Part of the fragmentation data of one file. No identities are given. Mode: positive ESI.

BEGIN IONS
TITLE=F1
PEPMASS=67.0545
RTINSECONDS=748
40.0187 100
40.0437 5
41.0265 47
41.0383 31
51.0229 62
64.9694 26
65.0387 42
67.0542 19
END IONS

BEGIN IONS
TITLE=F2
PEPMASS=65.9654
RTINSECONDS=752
40.0181 16
49.0079 19
49.0308 1
51.0231 16
65.9652 100
END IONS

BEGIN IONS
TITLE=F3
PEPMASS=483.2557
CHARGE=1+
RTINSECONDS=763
61.0100 6
86.0597 7
91.0560 10
110.0720 62
117.0598 5
129.0992 9
138.0670 11
154.0825 5
185.0940 10
195.0846 6
201.1220 8
213.1208 13
235.0764 7
253.0923 100
254.0878 8
263.1231 14
269.1300 8
286.9426 5
287.0208 6
288.9064 5
310.1437 15
319.1443 7
331.1404 16
338.1816 6
346.9020 11
348.1650 32
350.0442 5
361.9571 9
366.1781 36
384.1901 7
409.2052 8
415.2085 7
441.9307 11
453.2185 6
465.2378 28
483.2549 70
END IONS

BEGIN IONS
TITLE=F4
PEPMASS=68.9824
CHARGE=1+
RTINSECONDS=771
41.0391 100
42.0353 54
42.2133 4
65.9658 7
END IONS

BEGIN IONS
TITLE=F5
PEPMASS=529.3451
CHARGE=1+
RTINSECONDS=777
45.0337 7
86.0946 12
104.1034 10
110.0718 19
114.0621 11
129.1049 14
160.1274 11
176.1032 12
202.1525 13
203.1018 6
209.0878 17
225.0987 32
235.1124 33
237.1013 7
243.0986 6
254.0694 23
260.1211 8
311.0371 9
316.1522 18
317.1444 19
333.0595 11
367.9235 6
369.9804 21
382.0500 9
398.7105 16
405.0443 12
414.2100 11
416.2078 9
422.2151 7
427.2098 9
464.9425 5
469.7161 6
476.0550 10
511.3292 15
514.4417 6
529.3405 100
END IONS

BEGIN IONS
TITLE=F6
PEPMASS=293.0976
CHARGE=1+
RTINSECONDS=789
56.0675 5
58.0864 5
74.0800 8
86.0796 2
86.1151 5
88.0588 7
89.0640 5
102.0770 3
104.0894 3
110.0906 4
114.0771 22
132.0884 100
133.0892 3
156.0982 5
160.0829 76
161.0868 4
178.9852 3
188.1008 2
262.0125 3
275.2102 3
END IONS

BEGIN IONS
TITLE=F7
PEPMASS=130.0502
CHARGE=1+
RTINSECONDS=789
41.0555 43
44.0296 2
53.9662 4
55.0732 4
55.9533 6
56.0679 44
56.9607 49
57.0884 5
59.9488 4
60.9565 3
61.0055 3
69.9674 3
71.9483 3
72.9570 6
77.0585 4
84.0650 100
84.1008 10
97.9901 4
102.0583 2
102.1124 3
103.0750 6
END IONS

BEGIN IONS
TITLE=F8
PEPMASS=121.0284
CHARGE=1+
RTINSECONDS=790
65.0579 100
67.0485 4
93.0541 17
94.0608 18
END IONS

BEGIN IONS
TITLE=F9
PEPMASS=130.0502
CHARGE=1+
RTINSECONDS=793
41.0553 46
43.0347 4
43.0466 3
43.0714 3
44.0297 3
45.0083 2
55.0362 5
55.9528 17
56.0679 53
56.9604 83
57.0877 6
59.9482 7
60.9568 6
61.0038 4
66.0541 3
69.9564 2
70.0846 4
71.9484 7
72.9561 14
77.0576 11
84.0647 100
84.1017 13
85.0451 2
88.9524 7
94.0870 2
97.9543 3
103.0751 12
END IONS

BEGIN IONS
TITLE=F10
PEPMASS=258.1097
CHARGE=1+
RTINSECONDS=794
71.0921 3
85.0486 19
86.1168 15
99.0052 4
99.1125 3
103.0593 2
104.1283 100
123.1389 3
125.0219 25
166.0863 6
184.0975 10
194.1025 3
215.0803 2
END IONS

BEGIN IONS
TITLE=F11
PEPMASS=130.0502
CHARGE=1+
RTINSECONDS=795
41.0556 24
43.0707 3
44.0661 6
45.0082 2
51.0399 4
55.9530 8
56.0674 39
56.9607 100
59.9483 4
60.0738 9
61.0050 5
67.0612 4
70.0853 9
71.0690 5
71.9487 11
72.9564 13
73.9577 3
74.9513 4
84.0647 95
84.1002 5
85.0480 8
85.1054 5
86.0397 2
86.9598 2
88.9286 2
88.9531 6
89.0007 2
96.9591 3
98.9552 4
100.9781 3
101.0617 2
102.0560 3
103.0725 4
128.0712 3
END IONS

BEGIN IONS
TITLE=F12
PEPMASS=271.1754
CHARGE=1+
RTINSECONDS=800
42.0513 2
44.0667 7
56.0674 3
60.0629 4
69.0641 2
69.0901 4
70.0846 22
71.0680 5
72.1003 3
86.1168 100
87.1192 3
98.1176 2
112.0042 3
112.1079 9
114.1245 3
116.0929 7
126.1120 3
128.1421 2
130.1192 2
141.0332 3
143.1400 3
156.1358 12
158.1144 7
159.1158 3
166.0900 2
168.0437 3
193.0977 3
197.0581 5
213.0638 3
224.0729 3
END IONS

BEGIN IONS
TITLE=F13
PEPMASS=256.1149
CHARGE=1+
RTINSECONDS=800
42.0511 6
43.0348 10
57.0508 10
57.0701 11
57.0893 15
84.0657 13
85.0498 17
86.1171 31
87.0333 10
88.0979 10
97.0722 5
98.1188 14
102.1117 13
109.0612 7
111.0040 10
112.0952 20
112.1092 10
121.1219 10
123.1024 100
124.0645 5
127.0764 8
129.0461 6
135.1376 6
138.9375 5
149.0891 12
156.1229 6
160.0968 5
160.1172 14
166.0256 6
178.9446 7
181.1431 9
195.1091 10
195.1808 5
212.1465 5
228.1999 6
238.1762 5
END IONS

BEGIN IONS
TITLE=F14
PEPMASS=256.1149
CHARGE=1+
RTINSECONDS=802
41.0551 9
44.0668 33
60.0636 14
69.0640 13
70.0840 25
71.1052 21
81.0897 8
84.0655 100
85.0674 38
86.1162 16
87.1191 9
93.0899 11
101.0917 15
108.0777 10
110.0934 23
111.0944 17
120.0319 9
122.0907 15
123.0641 9
123.1022 21
125.9865 7
139.0274 8
152.1022 8
160.1142 8
166.0813 11
180.1146 7
181.1330 23
197.1216 38
198.1259 8
209.0968 10
216.1220 11
217.1642 10
225.1219 13
226.1227 27
238.1254 7
250.1502 19
END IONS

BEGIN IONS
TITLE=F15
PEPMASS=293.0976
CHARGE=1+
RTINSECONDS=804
60.0608 2
72.0640 3
74.0802 4
86.0801 18
88.0593 6
89.0620 4
102.0765 3
103.0785 3
104.0917 6
110.0911 6
114.0766 20
118.0330 4
126.1133 2
128.0877 4
132.0878 100
144.0997 3
152.1053 4
158.0117 2
160.0831 54
161.0840 5
164.1092 4
167.0668 3
172.0224 2
192.0955 5
196.0979 2
205.1225 3
205.9953 5
208.0880 4
209.1239 8
247.1207 3
275.0881 3
276.1761 2
END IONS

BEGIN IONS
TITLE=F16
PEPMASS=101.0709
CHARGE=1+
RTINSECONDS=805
41.0554 16
55.9528 17
56.0682 71
56.9830 4
66.0525 4
72.9569 100
84.0648 18
END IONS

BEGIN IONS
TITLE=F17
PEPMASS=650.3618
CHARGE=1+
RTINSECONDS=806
95.0800 8
101.0919 12
110.0913 7
185.1505 22
209.1303 8
219.1059 7
225.1219 73
272.1782 8
278.1514 10
296.1581 65
313.2130 10
317.1291 9
322.2095 7
350.1958 7
364.2475 8
409.2432 52
424.1364 6
426.2814 28
449.2370 8
450.2709 7
501.2723 6
509.3015 9
519.2867 8
526.8006 7
537.2913 100
538.2930 20
548.7717 8
591.3442 8
604.3687 10
605.3500 6
606.3819 12
614.3499 6
615.3359 10
622.3785 42
632.3621 30
633.3522 14
END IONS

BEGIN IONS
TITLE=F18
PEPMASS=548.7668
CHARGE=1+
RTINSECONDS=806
70.0851 8
137.0914 4
157.1298 14
175.1408 6
179.1142 17
180.0985 3
197.1226 14
261.1864 3
271.1688 2
294.1385 7
386.1959 3
408.1784 6
462.2199 3
462.2421 3
470.7372 23
471.2393 5
503.7545 4
510.2487 2
510.7540 3
518.2681 2
518.7650 65
519.2635 42
519.7629 16
525.2644 3
527.7687 4
530.2719 3
530.7709 4
531.2730 5
531.7561 7
532.2589 6
533.7782 7
538.7800 5
539.7773 45
540.2721 100
540.7698 46
541.2709 12
END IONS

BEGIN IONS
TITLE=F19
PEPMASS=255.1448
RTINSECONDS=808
41.0559 6
44.0666 12
56.0677 15
60.0622 5
69.0885 4
70.0850 3
71.0697 3
72.1011 3
83.0800 5
84.0649 100
86.1168 22
95.0814 3
101.0916 12
108.0770 2
110.0928 15
111.0900 2
112.1080 3
122.0925 5
124.1058 2
150.0845 3
152.1034 8
164.1026 4
166.0850 4
167.1157 8
179.1146 6
181.1326 3
195.1108 3
197.1262 14
207.1116 3
208.0962 10
209.0965 6
209.1226 5
225.1208 51
226.1231 5
232.1426 3
250.1492 2
END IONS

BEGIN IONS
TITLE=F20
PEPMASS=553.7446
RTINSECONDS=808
70.0837 5
158.1153 5
175.1415 21
195.1106 4
225.1198 11
254.1478 5
255.1293 4
272.1580 13
289.1847 7
296.1562 5
340.6643 4
367.1265 11
369.1725 4
386.1974 23
387.2029 9
411.7005 5
432.7111 23
433.2075 14
440.1143 4
441.2139 9
441.7182 100
442.2190 35
442.7229 5
497.2348 10
510.2404 5
512.7378 5
516.3047 6
523.7379 4
524.2440 5
527.2332 10
536.2402 9
538.7504 9
539.2603 4
544.7573 19
545.2546 11
545.7430 10
END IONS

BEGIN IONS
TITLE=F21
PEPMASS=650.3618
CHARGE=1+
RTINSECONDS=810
41.9148 12
101.0958 19
185.1377 10
225.1200 57
255.1260 7
279.1559 8
296.1548 42
304.1947 8
313.1996 8
320.1924 8
328.1991 8
338.2302 8
355.2459 14
382.2413 9
409.2388 52
410.2384 14
426.2761 13
478.2514 11
490.2779 9
502.2504 8
510.2993 8
519.2817 14
520.2752 9
527.3026 16
537.2943 100
538.2908 19
570.0421 10
572.7417 9
591.3489 17
595.7120 7
605.3560 11
616.3314 9
622.3842 40
632.2695 7
632.3665 19
633.3514 20
END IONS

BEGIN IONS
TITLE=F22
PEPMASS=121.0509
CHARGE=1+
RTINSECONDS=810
43.0455 6
55.0352 3
61.0054 3
64.9967 2
65.0578 100
67.0480 16
77.0580 7
91.0735 3
93.0542 19
94.0611 62
121.0518 8
END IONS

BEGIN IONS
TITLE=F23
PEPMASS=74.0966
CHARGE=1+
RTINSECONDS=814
41.0268 4
45.0334 11
46.0666 100
49.9882 16
54.7974 2
56.9345 8
56.9647 23
57.0346 17
74.0976 30
END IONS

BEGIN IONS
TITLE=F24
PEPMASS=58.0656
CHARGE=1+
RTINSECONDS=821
41.0375 10
42.0346 100
43.0429 44
58.0660 91
END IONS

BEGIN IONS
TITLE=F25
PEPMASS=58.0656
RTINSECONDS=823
41.0403 10
42.0352 100
43.0426 7
58.0642 23
END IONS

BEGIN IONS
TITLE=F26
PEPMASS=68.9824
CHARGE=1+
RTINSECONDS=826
41.0389 55
41.0613 2
42.0336 100
53.0385 4
56.9668 25
68.9790 6
END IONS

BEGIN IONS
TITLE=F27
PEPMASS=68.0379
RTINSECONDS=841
40.0182 12
41.0265 4
41.0389 10
42.0305 4
52.0181 3
53.0139 100
END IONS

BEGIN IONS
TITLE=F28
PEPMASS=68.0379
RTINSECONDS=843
40.0179 14
41.0275 16
41.0395 16
42.0347 4
53.0135 100
END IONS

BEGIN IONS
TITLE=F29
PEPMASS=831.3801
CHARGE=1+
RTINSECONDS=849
382.1777 4
579.0172 2
708.9971 2
739.2542 1
757.4643 6
762.7964 6
762.8719 1
781.0764 5
787.0158 3
831.3729 100
END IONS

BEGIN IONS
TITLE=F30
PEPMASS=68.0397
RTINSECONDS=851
40.0181 21
41.0259 49
41.0395 100
51.9401 5
53.2103 4
END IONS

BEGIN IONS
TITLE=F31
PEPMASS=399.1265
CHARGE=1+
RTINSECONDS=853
80.0611 10
84.0427 9
86.0969 12
110.0692 9
123.1147 9
129.0997 4
153.0521 4
157.0084 10
161.1283 8
179.1068 9
179.9457 6
181.0066 7
193.0974 11
195.9567 13
199.0214 30
200.0245 5
203.0781 3
205.0147 4
219.0216 5
223.0406 5
223.0920 100
241.8970 3
269.0795 3
273.1042 4
280.8426 5
282.0038 4
282.9504 6
283.0810 5
299.1039 3
309.1979 5
313.1922 3
319.0587 4
321.0445 6
363.0840 3
374.1440 9
399.1261 33
END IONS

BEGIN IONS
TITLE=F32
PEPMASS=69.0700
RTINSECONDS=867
41.0388 20
41.1221 4
41.4308 3
42.0344 100
42.0604 3
53.0375 4
53.3708 3
65.0382 4
65.9657 5
END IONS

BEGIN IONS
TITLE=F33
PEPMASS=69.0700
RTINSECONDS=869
41.0372 16
42.0349 100
52.9891 50
END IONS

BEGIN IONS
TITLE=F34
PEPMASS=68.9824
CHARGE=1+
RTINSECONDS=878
41.0388 100
42.0342 87
52.9393 35
65.9666 40
65.9908 3
END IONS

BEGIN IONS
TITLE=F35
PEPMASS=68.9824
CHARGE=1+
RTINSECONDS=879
41.0397 92
41.2366 7
42.0344 100
53.0385 11
65.9659 33
66.9629 30
66.9786 5
END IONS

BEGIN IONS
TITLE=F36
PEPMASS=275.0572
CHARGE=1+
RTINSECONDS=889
43.0188 4
56.9422 6
59.0496 16
70.9552 3
74.9534 3
100.9299 5
105.0694 4
108.0883 2
109.0651 2
111.0791 2
112.9676 5
114.9832 100
130.0639 3
130.9778 13
136.1203 2
138.9822 2
143.0810 3
152.9979 8
158.9734 64
166.8677 3
168.1742 3
168.8649 3
169.0283 13
171.9815 3
173.0577 3
201.0697 2
211.0396 4
213.0137 4
END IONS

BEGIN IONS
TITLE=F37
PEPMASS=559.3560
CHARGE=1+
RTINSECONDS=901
145.0614 8
185.0891 14
200.0334 3
201.1224 5
221.1407 8
244.1354 2
252.1113 9
252.8244 14
254.1508 4
266.1525 15
272.1628 3
288.0795 7
328.1449 13
328.1829 1
329.0627 4
342.0697 4
347.1531 14
384.1597 8
421.0992 2
451.6883 15
451.7346 2
471.2281 10
472.1579 15
477.8481 3
481.7247 2
488.2053 3
488.3135 15
489.2688 1
513.0970 2
536.7597 16
540.7841 5
540.9372 5
541.1997 7
541.3380 6
542.3226 23
559.3560 100
END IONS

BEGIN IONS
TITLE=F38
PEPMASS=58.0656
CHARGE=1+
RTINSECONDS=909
41.0400 15
42.0346 100
43.0429 49
58.0655 16
END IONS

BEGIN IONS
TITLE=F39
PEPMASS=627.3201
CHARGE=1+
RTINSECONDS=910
70.0634 5
88.0562 5
130.0668 3
132.0767 5
172.0693 2
175.1170 2
247.0726 2
267.1051 2
286.1401 14
287.1443 4
293.0708 3
334.1055 2
337.0165 2
341.1466 3
360.1613 2
371.0779 1
447.2479 1
456.2115 5
457.2039 8
491.9013 3
493.2123 2
494.2610 4
496.7029 2
505.0273 6
506.2632 2
530.1957 4
547.0704 3
551.7361 5
566.0690 2
580.7841 2
588.7586 4
594.3453 2
608.2629 2
610.1873 1
611.2975 2
627.3186 100
END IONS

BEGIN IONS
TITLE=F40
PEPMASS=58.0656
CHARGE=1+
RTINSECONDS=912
41.0394 19
42.0341 100
43.0424 44
56.0490 32
58.0657 95
END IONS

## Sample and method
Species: Homo sapiens
Instrument: 6545 Q-TOF LC/MS
Data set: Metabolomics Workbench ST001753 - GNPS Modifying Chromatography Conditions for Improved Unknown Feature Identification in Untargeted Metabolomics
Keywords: GNPS
